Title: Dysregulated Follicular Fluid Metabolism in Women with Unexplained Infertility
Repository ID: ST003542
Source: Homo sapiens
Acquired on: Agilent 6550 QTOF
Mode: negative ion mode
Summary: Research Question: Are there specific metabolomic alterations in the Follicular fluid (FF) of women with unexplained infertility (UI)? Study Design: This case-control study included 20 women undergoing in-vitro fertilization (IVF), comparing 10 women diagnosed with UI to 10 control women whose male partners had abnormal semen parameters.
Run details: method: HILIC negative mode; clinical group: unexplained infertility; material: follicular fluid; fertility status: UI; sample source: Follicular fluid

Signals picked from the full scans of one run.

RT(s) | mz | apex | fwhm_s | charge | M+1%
330 | 181.0682 | 3.8e3 | 20 | - | -
330 | 833.5119 | 3.8e3 | 13 | - | -
330 | 134.8627 | 3.1e3 | 29 | - | -
330 | 659.4593 | 2.9e3 | 20 | - | -
330 | 201.7985 | 2.8e3 | 16 | - | -
330 | 159.0627 | 2.4e3 | 24 | - | -
330 | 539.1486 | 2.2e3 | 18 | - | -
330 | 164.8329 | 2.2e3 | 16 | - | -
330 | 417.1331 | 1.8e3 | 11 | - | -
330 | 248.0784 | 1.7e3 | 19 | - | -
330 | 359.0990 | 1.7e3 | 15 | - | -
330 | 127.0008 | 1.5e3 | 18 | - | -
330 | 699.4919 | 1.4e3 | 20 | - | -
330 | 891.0310 | 1.4e3 | 130 | - | -
330 | 763.0280 | 1.4e3 | 56 | - | -
330 | 673.4744 | 1.3e3 | 17 | - | -
330 | 697.0304 | 1.3e3 | 22 | - | -
330 | 489.3174 | 1.3e3 | 24 | - | -
330 | 740.0323 | 1.2e3 | 31 | - | -
330 | 860.0402 | 1.2e3 | 30 | - | -
330 | 975.0468 | 1.2e3 | 30 | - | -
330 | 886.0483 | 1.2e3 | 56 | - | -
330 | 776.0359 | 1.2e3 | 32 | - | -
330 | 659.0187 | 1.1e3 | 43 | - | -
333 | 431.0937 | 3.7e3 | 18 | - | -
333 | 259.0552 | 3.5e3 | 27 | - | -
333 | 145.0114 | 3.2e3 | 33 | - | -
333 | 205.0482 | 3.0e3 | 60 | - | -
333 | 345.0561 | 2.8e3 | 29 | - | -
333 | 219.0446 | 2.0e3 | 21 | - | -
333 | 647.4599 | 1.8e3 | 13 | - | -
333 | 165.0525 | 1.6e3 | 27 | - | -
333 | 163.0368 | 1.2e3 | 13 | - | -
337 | 155.0317 | 4.5e3 | 13 | - | -
337 | 668.2485 | 4.1e3 | 11 | - | -
337 | 223.0785 | 3.7e3 | 20 | - | -
337 | 658.2190 | 3.4e3 | 13 | - | -
337 | 111.0424 | 2.9e3 | 23 | - | -
337 | 129.0525 | 1.9e3 | 11 | - | -
337 | 739.1806 | 1.1e3 | 23 | - | -
